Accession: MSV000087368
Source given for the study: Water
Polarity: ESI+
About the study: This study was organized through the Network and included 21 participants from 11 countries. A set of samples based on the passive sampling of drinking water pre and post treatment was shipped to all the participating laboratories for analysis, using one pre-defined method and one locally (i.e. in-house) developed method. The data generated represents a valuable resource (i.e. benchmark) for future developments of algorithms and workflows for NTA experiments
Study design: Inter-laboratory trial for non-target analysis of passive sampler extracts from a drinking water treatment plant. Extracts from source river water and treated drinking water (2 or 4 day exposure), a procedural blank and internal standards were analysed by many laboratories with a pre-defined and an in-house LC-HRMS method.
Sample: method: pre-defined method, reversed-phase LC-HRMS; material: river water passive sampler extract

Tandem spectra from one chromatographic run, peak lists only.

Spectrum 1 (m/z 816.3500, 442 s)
dominant: 651.2708 647.2360 643.2742 645.2803 659.2988 645.2554 671.2474 649.2840 661.2719 657.2781.

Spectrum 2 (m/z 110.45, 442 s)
intermediate: 91.0530 65.0376 79.0526 51.0223 62.9277 55.0527 67.0534 59.0711. dominant: 77.0374 58.0634.

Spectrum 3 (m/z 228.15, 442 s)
minor: 224.0634. intermediate: 190.0257 208.0355 107.0469 207.0264 134.0350 163.0359 179.0333. dominant: 223.0601 162.0301.

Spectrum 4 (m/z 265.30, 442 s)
dominant: 198.1830 198.1869 229.1201 193.0936 105.0677 216.0876 143.0842 175.0827 173.0952 157.0988.

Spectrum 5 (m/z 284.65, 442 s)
dominant: 277.1905 121.0640 193.0956 193.0917 121.0609 175.0827 193.1014 175.0864 119.0842 277.1835.

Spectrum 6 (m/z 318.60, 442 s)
intermediate: 185.0945 145.0962 157.1005 315.1714 171.1449 197.1310 187.1130 211.1062. dominant: 154.1201 315.1565.

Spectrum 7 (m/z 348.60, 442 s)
dominant: 283.0573 337.1723 335.1235 339.1575 133.0989 335.1338 119.0827 131.0821 173.0934 339.1678.

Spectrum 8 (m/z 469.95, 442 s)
minor: 191.0974 447.2013 120.0790 271.2072. intermediate: 460.2895 460.2955 460.2744 271.2002 131.1175. dominant: 190.0954.

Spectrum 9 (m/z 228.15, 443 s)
minor: 179.0313 78.0448. intermediate: 190.0256 208.0354 107.0482 207.0303 134.0349 163.0376. dominant: 223.0600 162.0300.

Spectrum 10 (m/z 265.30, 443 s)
dominant: 157.0987 105.0691 131.0836 216.0916 143.0825 145.0978 129.0679 199.1088 193.0955 119.0826.

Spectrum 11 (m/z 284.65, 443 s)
dominant: 121.0639 121.0608 105.0691 193.0994 143.0841 193.0955 145.0978 277.1880 119.0826 157.1004.

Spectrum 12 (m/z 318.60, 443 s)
intermediate: 121.0639 157.0969 109.1001. dominant: 154.1217 154.1183 315.1638 157.1004 171.1466 315.1538 145.0978.

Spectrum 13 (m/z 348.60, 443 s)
dominant: 145.0978 119.0842 145.1012 105.0676 343.1581 135.0803 173.0933 119.0811 329.1674 335.1234.

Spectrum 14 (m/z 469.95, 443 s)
minor: 445.1935 445.1816 271.1978 447.1951 463.2334 131.1142. intermediate: 460.2922 460.2802 460.2681. dominant: 190.0953.

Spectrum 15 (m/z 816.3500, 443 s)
dominant: 675.2647 657.2454 663.2983 655.2423 701.3724 647.2713 701.3650 701.3873 659.2515 671.2543.

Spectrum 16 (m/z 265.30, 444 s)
dominant: 105.0676 145.0995 143.0841 131.0820 173.0951 159.0791 157.1004 161.0932 119.0857 119.0826.

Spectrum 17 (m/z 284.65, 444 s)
dominant: 121.0624 119.0826 105.0676 105.0705 135.0771 143.0825 157.0969 157.1004 183.1153 155.0818.

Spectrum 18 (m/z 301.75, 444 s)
intermediate: 145.0995 157.0969 131.0836 183.1153 143.0825 159.0791 173.0914. dominant: 121.0624 105.0691 119.0826.

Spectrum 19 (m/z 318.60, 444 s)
intermediate: 315.1588 283.1776 119.0826 181.0997 105.0676 145.0995 169.1014 169.0977. dominant: 154.1200 154.1270.

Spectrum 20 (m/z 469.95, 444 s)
intermediate: 460.2922 463.2183 447.2040 449.1952 447.1832 445.1876 457.1923 457.2163 461.1992. dominant: 190.0953.

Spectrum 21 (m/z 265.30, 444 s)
dominant: 143.0841 157.0987 105.0691 131.0836 105.0662 145.0995 129.0695 173.0933 119.0842 142.0734.

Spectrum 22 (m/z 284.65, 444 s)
dominant: 119.0842 157.1004 105.0676 157.0969 121.0655 143.0841 147.0779 135.0787 145.0978 121.0624.

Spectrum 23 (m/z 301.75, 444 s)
dominant: 157.0987 105.0676 145.0995 143.0841 119.0842 133.0988 187.1071 121.0608 169.0977 119.0811.

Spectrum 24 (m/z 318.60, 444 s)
intermediate: 135.0771 107.0817. dominant: 154.1200 157.1004 313.1732 121.0624 171.1448 105.0691 105.0662 171.1484.

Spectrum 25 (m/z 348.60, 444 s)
dominant: 343.1581 116.1051 343.1529 105.0676 173.0951 145.0995 342.2641 211.1102 119.0826 58.0644.

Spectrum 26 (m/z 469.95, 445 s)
intermediate: 449.1833 461.1872 460.2892 459.1906 445.1876 463.2274 443.1757 435.1826 445.1639. dominant: 190.0972.

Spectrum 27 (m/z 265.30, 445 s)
dominant: 105.0676 145.0978 119.0842 157.0987 143.0825 131.0836 169.0995 55.0526 129.0695 91.0530.

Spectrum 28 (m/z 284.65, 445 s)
dominant: 105.0662 105.0691 119.0826 157.0987 169.0959 145.0978 143.0825 161.0932 169.0995 131.0820.

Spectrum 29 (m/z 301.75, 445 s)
dominant: 297.1536 131.0853 157.0987 119.0826 145.0961 131.0820 105.0662 121.0639 143.0825 209.1282.

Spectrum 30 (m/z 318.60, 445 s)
dominant: 154.1217 315.1563 315.1638 119.0842 171.1484 119.0811 143.0875 143.0825 145.0995 251.1419.

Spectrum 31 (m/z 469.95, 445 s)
dominant: 190.0972 447.1832 461.1751 449.1952 439.2098 447.2040 445.1935 459.1966 445.1757 443.1698.

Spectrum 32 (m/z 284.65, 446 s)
dominant: 105.0676 143.0858 157.0969 119.0842 143.0824 145.0978 159.0791 131.0804 109.0635 131.0836.

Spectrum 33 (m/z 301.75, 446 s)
dominant: 119.0842 119.0811 131.0836 145.0978 105.0676 297.1463 159.0773 297.1536 161.0950 169.1013.

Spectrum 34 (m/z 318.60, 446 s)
dominant: 154.1182 315.1587 315.1512 168.0988 107.0816 119.0826 150.0895 157.1004 315.1662 121.0624.

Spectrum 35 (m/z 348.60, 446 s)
dominant: 343.1633 345.1660 343.1555 116.1051 343.1476 145.0995 343.1711 137.0568 119.0857 335.1490.

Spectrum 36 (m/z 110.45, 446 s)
minor: 65.0376 62.9288 67.0522 59.0710. intermediate: 79.0526 58.0633 51.0222 106.0643 91.0516. dominant: 77.0386.

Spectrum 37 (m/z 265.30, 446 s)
intermediate: 119.0842 131.0836 157.1004. dominant: 253.1191 225.0962 252.1128 105.0691 157.0969 105.0662 143.0841.

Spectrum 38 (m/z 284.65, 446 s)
dominant: 105.0676 119.0842 145.0995 131.0852 131.0820 143.0824 157.0969 147.0779 133.0988 157.1004.

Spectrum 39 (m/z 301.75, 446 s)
dominant: 157.1004 173.0933 155.0835 147.0796 121.0639 159.0791 105.0662 199.1147 143.0858 119.0811.

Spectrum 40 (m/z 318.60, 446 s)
dominant: 315.1562 119.0857 109.0635 173.0933 157.1022 119.0826 131.0836 187.1090 155.0800 161.0932.

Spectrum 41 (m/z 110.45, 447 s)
minor: 62.9277 65.0375 91.0529 78.0410 53.0382. intermediate: 79.0525 51.0222 58.0644 106.0628. dominant: 77.0373.

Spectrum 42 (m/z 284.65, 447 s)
dominant: 119.0841 131.0820 161.0932 145.0995 223.1060 173.0932 105.0690 157.1004 109.0634 187.1070.

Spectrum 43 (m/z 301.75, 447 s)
dominant: 105.0676 135.0770 157.1004 143.0874 119.0841 213.1219 145.0978 143.0824 131.0836 145.1028.

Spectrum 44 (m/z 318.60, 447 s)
dominant: 315.1586 105.0690 131.0820 161.0950 171.1171 135.0803 145.0978 157.0986 119.0826 107.0831.

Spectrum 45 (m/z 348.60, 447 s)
dominant: 341.1689 345.1580 119.0826 345.1658 207.0908 337.1487 105.0662 331.1517 161.0950 331.2079.

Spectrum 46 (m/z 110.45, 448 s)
minor: 106.0628 62.9277 65.0364 91.0516 78.0410 59.0721. intermediate: 79.0525 51.0222 58.0633. dominant: 77.0373.

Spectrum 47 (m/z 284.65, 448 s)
dominant: 157.0986 105.0662 143.0824 119.0841 187.1089 145.0978 133.0987 157.1021 171.1171 183.1172.

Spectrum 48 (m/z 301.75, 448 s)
dominant: 143.0841 143.0807 299.1606 131.0820 173.0932 141.0661 157.0986 105.0676 147.0779 145.1012.

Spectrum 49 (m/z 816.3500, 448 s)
dominant: 715.2891 675.2643 659.2836 645.2832 649.3262 711.3149 649.2619 649.2690 689.2935 683.2549.

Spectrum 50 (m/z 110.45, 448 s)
minor: 62.9266 91.0530 65.0376 78.0398 59.0700. intermediate: 79.0526 58.0644 51.0212 106.0629. dominant: 77.0373.

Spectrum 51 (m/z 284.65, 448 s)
dominant: 119.0827 157.0970 149.0920 105.0662 145.1012 175.1104 107.0846 133.0972 161.0950 143.0825.

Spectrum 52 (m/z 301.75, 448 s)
dominant: 145.0995 105.0677 131.0820 157.0987 119.0842 143.0842 159.0791 199.1088 157.0952 173.0933.

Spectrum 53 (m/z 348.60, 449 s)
dominant: 119.0842 331.2107 173.0952 157.0987 159.1163 172.1324 135.0771 161.0933 345.1687 345.1635.

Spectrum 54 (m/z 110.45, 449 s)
minor: 59.0710. intermediate: 79.0538 58.0644 51.0212 62.9266 65.0364 91.0503 106.0643 55.0526. dominant: 77.0373.

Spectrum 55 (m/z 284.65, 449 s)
dominant: 105.0677 157.1005 131.0837 173.0933 119.0827 91.0517 143.0842 161.0933 171.1154 159.0791.

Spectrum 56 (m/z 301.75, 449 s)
dominant: 59.0484 105.0677 141.0679 119.0842 161.0950 131.0820 135.0804 183.1135 135.0771 121.0639.

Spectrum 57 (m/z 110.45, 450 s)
intermediate: 79.0526 91.0516 51.0222 62.9277 65.0376 59.0710 105.0691 67.0522. dominant: 77.0373 58.0644.

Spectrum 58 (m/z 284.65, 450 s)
dominant: 105.0676 131.0836 161.0932 105.0705 157.1004 119.0842 157.0969 159.0826 145.0978 119.0811.

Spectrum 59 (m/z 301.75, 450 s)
dominant: 121.0624 143.0858 119.0842 145.0995 157.0987 241.1216 105.0691 199.1128 93.0680 95.0831.

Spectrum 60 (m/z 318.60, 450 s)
dominant: 105.0676 119.0826 119.0857 149.0937 157.0987 315.1588 199.1088 131.0836 211.1122 161.0968.

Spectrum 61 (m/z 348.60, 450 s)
dominant: 172.1324 145.0995 135.0771 173.0951 119.0826 172.1268 121.0624 105.0676 345.1790 345.1686.

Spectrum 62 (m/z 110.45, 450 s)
intermediate: 79.0526 91.0516 62.9277 65.0364 51.0212 59.0721 67.0522 55.0537. dominant: 77.0373 58.0644.

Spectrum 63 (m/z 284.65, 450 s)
dominant: 105.0691 119.0826 131.0836 157.0987 145.0995 169.0995 143.0825 133.1004 199.1128 183.1153.

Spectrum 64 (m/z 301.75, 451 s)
dominant: 105.0691 119.0826 143.0841 161.0932 169.0977 59.0473 173.0933 145.1012 131.0820 159.0755.

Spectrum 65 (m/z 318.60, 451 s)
dominant: 145.0995 119.0842 105.0691 143.0825 161.0932 313.1433 315.1538 131.0836 211.1081 157.0969.

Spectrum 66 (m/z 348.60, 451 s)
dominant: 172.1324 331.2030 145.0995 135.0787 119.0826 345.1895 339.1573 173.0933 345.1660 335.1799.

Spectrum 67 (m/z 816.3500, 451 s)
dominant: 655.2747 643.2382 677.2981 681.3265 677.2542 657.2670 691.3149 685.2639 655.2567 701.2906.

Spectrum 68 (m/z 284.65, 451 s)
dominant: 105.0662 131.0820 157.0969 105.0691 143.0858 145.0978 157.1004 121.0608 119.0826 173.0951.

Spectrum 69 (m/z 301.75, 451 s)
dominant: 105.0691 145.1012 157.0987 121.0979 131.0853 119.0826 187.1090 185.0925 195.1119 161.0950.

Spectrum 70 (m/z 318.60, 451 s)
dominant: 119.0826 131.0836 173.0933 105.0691 105.0662 315.1562 145.1012 143.0825 145.0978 159.1163.

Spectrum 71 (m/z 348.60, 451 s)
dominant: 172.1324 331.2030 331.2081 172.1287 345.1686 343.1555 135.0787 331.1902 161.0950 339.1547.

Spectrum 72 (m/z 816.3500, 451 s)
dominant: 661.3004 645.2549 673.2708 677.2469 645.2728 717.2732 649.2729 643.2418 677.3018 647.2927.

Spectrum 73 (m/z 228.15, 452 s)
intermediate: 208.0354 207.0283 179.0313 134.0349 135.0428 163.0376 78.0448. dominant: 223.0578 190.0256 162.0300.

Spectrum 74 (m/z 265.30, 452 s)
dominant: 255.1377 255.1332 119.0842 105.0676 157.0952 119.0811 143.0841 145.0978 117.0676 155.0818.

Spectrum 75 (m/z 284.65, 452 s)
dominant: 143.0825 119.0826 105.0662 123.0802 107.0831 161.0932 169.0959 105.0691 173.0933 143.0858.

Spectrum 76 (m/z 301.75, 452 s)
dominant: 105.0676 145.0978 173.0933 123.0771 119.0811 121.0624 157.0969 109.0635 105.0705 135.0787.

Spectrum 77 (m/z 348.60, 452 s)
dominant: 172.1305 331.1979 345.1686 331.2055 331.2106 157.0987 161.0950 119.0826 331.1851 339.1676.

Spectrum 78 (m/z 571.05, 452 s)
dominant: 557.2453 529.2301 539.2236 515.2018 533.2422 543.2177 545.2285 519.2309 561.2423 547.2233.

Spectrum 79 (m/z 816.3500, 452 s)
dominant: 645.2657 647.2642 665.2846 659.2659 697.3148 647.2856 643.2454 679.2943 663.2585 675.2829.

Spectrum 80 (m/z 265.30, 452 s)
dominant: 157.1004 143.0824 105.0691 119.0826 145.0961 157.0969 145.0995 131.0852 129.0711 131.0820.

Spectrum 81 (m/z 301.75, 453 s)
dominant: 119.0842 157.0987 161.0950 105.0691 297.1512 145.0995 183.1153 107.0845 131.0820 173.0933.

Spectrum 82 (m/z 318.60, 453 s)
dominant: 229.1220 157.1004 315.1612 119.0842 143.0824 83.0472 187.1090 173.0988 105.0705 255.1444.

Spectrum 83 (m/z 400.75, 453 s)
intermediate: 391.1855 399.1582 377.1752 399.1722 387.1727 373.1700 391.2022 389.1862. dominant: 253.0789 398.1576.

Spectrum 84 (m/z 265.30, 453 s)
dominant: 157.1004 105.0676 143.0824 145.0978 119.0826 171.1154 129.0679 131.0836 157.0952 199.1108.

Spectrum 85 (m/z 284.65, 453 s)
dominant: 105.0662 105.0691 143.0841 157.0987 171.1154 119.0842 145.0995 169.0995 131.0820 145.0961.

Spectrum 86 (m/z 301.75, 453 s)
dominant: 119.0842 105.0691 157.0969 299.1606 145.0995 195.1158 155.0835 133.0988 147.0796 91.0516.

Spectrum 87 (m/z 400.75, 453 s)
intermediate: 399.1695 389.1585 391.2050 377.1616 387.1754 389.1751 375.1795 399.1891. dominant: 253.0789 398.1548.

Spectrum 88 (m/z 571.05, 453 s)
dominant: 515.2209 543.2275 561.2489 529.2236 559.2486 545.2219 539.2301 545.2416 547.2495 517.2335.

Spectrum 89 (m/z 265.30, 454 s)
dominant: 105.0691 119.0857 129.0695 143.0824 131.0820 105.0662 157.0987 119.0826 131.0852 145.0978.

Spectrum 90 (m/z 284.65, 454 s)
dominant: 119.0842 105.0676 131.0820 173.0933 159.0791 145.1012 119.0811 107.0845 145.0978 135.0803.

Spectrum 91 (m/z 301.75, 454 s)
dominant: 143.0841 173.0951 185.0982 157.1022 145.0978 131.0820 183.1134 105.0691 181.0997 107.0831.

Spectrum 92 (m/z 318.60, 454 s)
dominant: 119.0826 109.0429 135.0787 315.1512 161.0950 187.1109 105.0676 315.1587 157.0969 157.1004.

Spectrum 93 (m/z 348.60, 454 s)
intermediate: 110.0582 335.1541 331.2081 185.0504 335.1490 331.2132 172.1324. dominant: 138.0529 108.0440 170.0263.

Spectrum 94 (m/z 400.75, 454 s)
intermediate: 375.1768 389.1696 389.1862 399.1835. dominant: 253.0766 391.2022 398.1492 389.1530 387.1754 391.1827.

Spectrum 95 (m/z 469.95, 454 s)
dominant: 456.0853 456.0793 445.1905 459.1935 447.1831 463.2847 445.1993 441.1772 445.1816 461.1811.

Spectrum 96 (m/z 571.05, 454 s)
dominant: 559.2253 529.2300 517.2016 557.2519 515.1986 547.2495 555.2157 561.2323 515.2114 547.2266.

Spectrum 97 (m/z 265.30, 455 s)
dominant: 105.0662 157.0987 143.0824 157.1022 131.0836 119.0842 119.0811 145.1012 128.0588 155.0817.

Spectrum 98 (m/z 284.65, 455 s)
dominant: 119.0826 105.0676 107.0816 171.1117 145.0995 131.0820 183.1096 143.0808 157.0987 147.0762.

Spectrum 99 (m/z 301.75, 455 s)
dominant: 109.0429 133.0988 157.1004 105.0691 107.0845 119.0811 297.1512 145.0995 195.1138 183.1134.

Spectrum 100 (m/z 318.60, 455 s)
intermediate: 262.0998 119.0826 105.0676 133.0972 157.0969 311.1567 171.1117. dominant: 109.0429 141.0662 315.1587.

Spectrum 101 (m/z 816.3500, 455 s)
dominant: 655.2531 655.2638 645.2834 657.2453 707.2923 671.3233 645.2692 649.2621 691.2817 661.2462.

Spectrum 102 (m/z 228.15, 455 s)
minor: 106.0397 163.0340 179.0332 207.0282. intermediate: 208.0354 78.0448 134.0349. dominant: 162.0300 223.0599 190.0256.

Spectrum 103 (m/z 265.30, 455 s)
dominant: 157.0969 105.0676 145.0978 119.0842 145.1012 143.0824 131.0836 91.0530 129.0663 157.1022.

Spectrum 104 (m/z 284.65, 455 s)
dominant: 157.0969 119.0826 105.0691 169.0995 157.1004 173.0914 173.0951 105.0662 145.0995 181.0997.

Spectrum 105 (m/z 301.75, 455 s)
dominant: 145.0995 119.0826 109.0444 173.0933 143.0841 109.0400 123.0787 157.1004 135.0787 262.1043.

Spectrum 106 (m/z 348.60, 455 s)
dominant: 331.2055 335.1593 331.1953 335.1541 172.1324 138.0513 345.1816 335.1439 172.1287 108.0425.

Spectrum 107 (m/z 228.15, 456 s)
minor: 106.0397 163.0340 179.0332 207.0282. intermediate: 208.0354 78.0448 134.0349. dominant: 162.0300 223.0599 190.0256.

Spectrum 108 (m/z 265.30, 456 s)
dominant: 105.0676 157.0987 145.0995 119.0826 143.0808 143.0841 131.0820 131.0852 129.0663 169.0959.

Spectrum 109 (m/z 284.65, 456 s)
dominant: 105.0662 157.0969 143.0824 119.0826 145.0995 145.0961 173.0951 119.0872 171.1154 143.0858.

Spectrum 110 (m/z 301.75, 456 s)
dominant: 173.0933 171.1172 119.0842 157.0987 145.0995 107.0831 299.1655 297.1487 297.1560 187.1109.

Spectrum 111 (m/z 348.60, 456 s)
intermediate: 335.1516 135.0771 331.1902. dominant: 331.2055 331.2004 172.1305 172.1342 345.1842 345.1686 119.0842.

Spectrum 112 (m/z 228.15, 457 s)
minor: 106.0412 163.0358 179.0332 207.0282. intermediate: 208.0354 78.0448 134.0349. dominant: 162.0300 223.0599 190.0256.

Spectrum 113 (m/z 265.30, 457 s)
dominant: 105.0676 119.0842 143.0841 169.0995 131.0852 157.1004 155.0852 112.0673 96.0726 145.0995.

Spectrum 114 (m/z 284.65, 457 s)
dominant: 119.0842 105.0691 143.0824 145.1012 159.0773 171.1135 105.0662 264.0648 147.0796 157.0987.

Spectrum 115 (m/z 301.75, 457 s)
dominant: 119.0826 143.0824 171.1135 143.0858 297.1463 183.1172 299.1558 157.0969 81.0685 157.1004.

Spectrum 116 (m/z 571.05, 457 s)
dominant: 545.2449 517.2175 519.2148 561.2322 557.2353 513.2281 547.2266 543.2308 559.2353 527.2136.

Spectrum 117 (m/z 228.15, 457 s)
minor: 163.0340 106.0412 163.0376 179.0332. intermediate: 208.0354 78.0460 134.0349. dominant: 162.0300 223.0599 190.0256.

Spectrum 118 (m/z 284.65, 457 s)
dominant: 143.0841 119.0842 157.1004 105.0676 173.0933 159.0791 145.0978 131.0820 93.0679 264.0648.
